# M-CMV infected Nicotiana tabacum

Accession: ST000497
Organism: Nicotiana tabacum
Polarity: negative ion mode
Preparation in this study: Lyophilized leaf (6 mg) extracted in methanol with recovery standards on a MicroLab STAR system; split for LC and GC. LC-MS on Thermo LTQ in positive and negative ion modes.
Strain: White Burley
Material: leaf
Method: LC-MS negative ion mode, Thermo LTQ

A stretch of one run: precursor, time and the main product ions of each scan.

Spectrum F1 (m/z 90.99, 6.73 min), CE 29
90.78 : 9999
88.91 : 180

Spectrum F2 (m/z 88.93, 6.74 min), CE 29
88.70 : 9999
87.89 : 947

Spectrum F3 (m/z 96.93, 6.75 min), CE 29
96.66 : 9999
52.78 : 351

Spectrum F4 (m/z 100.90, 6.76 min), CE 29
100.77 : 9999
81.85 : 130
82.97 : 55
99.00 : 30
73.95 : 5

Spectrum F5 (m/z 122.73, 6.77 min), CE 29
122.94 : 9999
104.95 : 1245
103.75 : 943
91.91 : 511
90.56 : 461
94.06 : 268

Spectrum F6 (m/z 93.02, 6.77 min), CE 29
92.75 : 9999
60.81 : 175
73.94 : 151
73.09 : 103

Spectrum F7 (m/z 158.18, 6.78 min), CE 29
158.07 : 9999
112.92 : 153
139.07 : 150
128.87 : 77
110.91 : 72
141.02 : 57

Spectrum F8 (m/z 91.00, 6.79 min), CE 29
90.69 : 9999
88.69 : 154
70.66 : 142
60.04 : 9
60.95 : 8

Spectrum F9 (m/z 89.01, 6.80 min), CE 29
88.67 : 9999
70.91 : 8
58.90 : 5
76.91 : 1

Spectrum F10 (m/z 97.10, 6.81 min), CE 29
52.71 : 9999

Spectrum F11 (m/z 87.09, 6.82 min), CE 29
86.75 : 9999
86.03 : 1471

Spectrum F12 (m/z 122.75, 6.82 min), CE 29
122.96 : 9999
77.84 : 707
104.01 : 640
59.73 : 504
92.69 : 417
75.78 : 272
74.68 : 269
94.98 : 229
104.95 : 149
79.96 : 111

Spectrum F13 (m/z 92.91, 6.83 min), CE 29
92.87 : 9999
60.65 : 137
74.05 : 57

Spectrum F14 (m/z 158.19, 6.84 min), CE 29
158.05 : 9999
112.94 : 192
110.99 : 101
114.02 : 65
128.87 : 61

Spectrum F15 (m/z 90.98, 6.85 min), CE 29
90.74 : 9999
88.66 : 105

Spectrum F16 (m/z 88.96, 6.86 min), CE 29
88.69 : 9999

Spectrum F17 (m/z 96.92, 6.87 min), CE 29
96.71 : 9999
52.75 : 278

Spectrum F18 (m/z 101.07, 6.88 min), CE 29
100.83 : 9999
72.72 : 103
81.98 : 87
82.88 : 38
70.97 : 14
84.11 : 5

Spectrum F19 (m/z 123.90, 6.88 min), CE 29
61.78 : 9999
79.77 : 5776
123.86 : 3171
79.09 : 1506
104.84 : 1097
103.95 : 562
105.84 : 427
91.88 : 386

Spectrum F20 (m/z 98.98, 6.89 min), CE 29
98.77 : 9999
54.73 : 259

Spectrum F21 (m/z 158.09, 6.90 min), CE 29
158.01 : 9999
112.84 : 195
138.92 : 179
96.85 : 76
110.85 : 64
128.87 : 55

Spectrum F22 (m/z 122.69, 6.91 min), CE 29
122.93 : 9999
77.87 : 848
104.89 : 791
103.86 : 485
93.76 : 441
59.81 : 432
94.70 : 376
58.77 : 272

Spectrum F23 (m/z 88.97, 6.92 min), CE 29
88.83 : 9999
70.94 : 11
74.92 : 9

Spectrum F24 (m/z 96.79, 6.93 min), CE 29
96.64 : 9999
52.72 : 291

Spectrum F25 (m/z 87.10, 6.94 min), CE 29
86.75 : 9999
85.84 : 537

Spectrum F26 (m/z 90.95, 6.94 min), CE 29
90.78 : 9999
89.01 : 192
60.00 : 11

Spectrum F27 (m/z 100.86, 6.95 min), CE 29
100.79 : 9999
81.71 : 196
72.79 : 118
74.91 : 24
54.97 : 9

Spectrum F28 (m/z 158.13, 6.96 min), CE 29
158.00 : 9999
113.05 : 186
138.98 : 170
112.30 : 103
141.01 : 74
96.97 : 55

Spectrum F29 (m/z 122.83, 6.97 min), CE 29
122.84 : 9999
103.81 : 1323
104.84 : 901
59.91 : 736
100.56 : 374
93.91 : 217

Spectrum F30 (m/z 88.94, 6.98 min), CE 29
88.67 : 9999
58.90 : 10

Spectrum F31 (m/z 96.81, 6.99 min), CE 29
96.85 : 9999
52.66 : 399

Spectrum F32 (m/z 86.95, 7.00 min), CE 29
86.86 : 9999
86.21 : 3278

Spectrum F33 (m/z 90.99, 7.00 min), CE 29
90.84 : 9999
88.74 : 198
70.85 : 113
72.96 : 16

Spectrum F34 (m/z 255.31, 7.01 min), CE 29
255.13 : 9999
237.21 : 3376
210.94 : 1892
237.95 : 1374
183.06 : 626
245.91 : 583
228.78 : 563
213.18 : 537
184.13 : 375
128.66 : 354

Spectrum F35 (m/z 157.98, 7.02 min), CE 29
158.04 : 9999
112.91 : 277
138.96 : 248
128.83 : 74

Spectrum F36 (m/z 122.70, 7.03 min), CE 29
122.79 : 9999
104.96 : 1309
77.72 : 1091
93.72 : 679
59.83 : 551
103.66 : 538
92.78 : 407
78.93 : 298

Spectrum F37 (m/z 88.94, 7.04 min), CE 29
88.77 : 9999
70.90 : 2

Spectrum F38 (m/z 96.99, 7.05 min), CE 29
96.75 : 9999
52.76 : 365

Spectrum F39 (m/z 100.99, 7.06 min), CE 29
100.86 : 9999
81.92 : 221

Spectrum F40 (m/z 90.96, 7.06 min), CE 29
90.76 : 9999
88.68 : 138
58.90 : 47

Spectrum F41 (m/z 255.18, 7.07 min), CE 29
255.19 : 9999
241.86 : 2788
237.04 : 2346
240.95 : 2242
211.06 : 1618
242.72 : 1036
234.63 : 822
240.15 : 746
246.90 : 665
153.10 : 650

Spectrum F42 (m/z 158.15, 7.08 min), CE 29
158.04 : 9999
112.95 : 175
139.03 : 134
110.85 : 59
139.96 : 53

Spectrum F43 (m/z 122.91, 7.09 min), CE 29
122.94 : 9999
77.76 : 621
104.83 : 590
103.93 : 498
61.76 : 279
93.72 : 274
59.67 : 273
92.82 : 269
100.96 : 137

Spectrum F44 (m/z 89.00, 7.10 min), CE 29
88.78 : 9999
87.84 : 701

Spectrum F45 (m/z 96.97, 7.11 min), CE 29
96.72 : 9999
52.74 : 323

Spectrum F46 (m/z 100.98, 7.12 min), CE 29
100.73 : 9999
81.79 : 149
72.79 : 125
74.01 : 10

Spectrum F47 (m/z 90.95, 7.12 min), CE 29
90.83 : 9999
88.85 : 144

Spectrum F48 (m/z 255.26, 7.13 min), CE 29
255.28 : 9999
237.22 : 3027
241.95 : 1044
214.82 : 861
245.91 : 828
248.96 : 785
208.17 : 760
229.90 : 677
193.26 : 676
246.95 : 654

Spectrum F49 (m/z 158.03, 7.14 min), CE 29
158.05 : 9999
112.92 : 249
138.90 : 196
96.95 : 78
128.88 : 70

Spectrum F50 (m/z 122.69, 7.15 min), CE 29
122.75 : 9999
104.93 : 875
77.69 : 350
58.70 : 289
103.76 : 258
113.08 : 158
108.05 : 107
94.94 : 83
92.88 : 77

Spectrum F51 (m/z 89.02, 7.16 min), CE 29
88.73 : 9999
74.89 : 13

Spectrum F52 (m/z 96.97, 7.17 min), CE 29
96.71 : 9999
52.78 : 367

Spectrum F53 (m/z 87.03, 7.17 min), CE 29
86.66 : 9999
85.94 : 1424

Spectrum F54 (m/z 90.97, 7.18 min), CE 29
90.67 : 9999
88.72 : 180
60.92 : 15
60.02 : 7

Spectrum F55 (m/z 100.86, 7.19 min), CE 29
100.83 : 9999
81.81 : 168

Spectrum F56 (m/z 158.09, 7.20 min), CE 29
158.10 : 9999
112.94 : 321
138.99 : 216
141.00 : 71
112.10 : 67
96.88 : 61
114.85 : 54
110.94 : 51

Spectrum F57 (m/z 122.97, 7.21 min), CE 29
122.86 : 9999
104.87 : 2300
77.88 : 1015
59.77 : 600

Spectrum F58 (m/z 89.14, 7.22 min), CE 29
70.88 : 9999

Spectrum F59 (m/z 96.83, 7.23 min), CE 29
96.73 : 9999
52.67 : 288
63.94 : 7

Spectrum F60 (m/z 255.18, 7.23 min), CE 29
255.20 : 9999
236.99 : 6836
242.75 : 5878
210.84 : 1882
245.94 : 1446
238.01 : 1223
209.24 : 1053
194.97 : 692
210.01 : 664
221.81 : 416
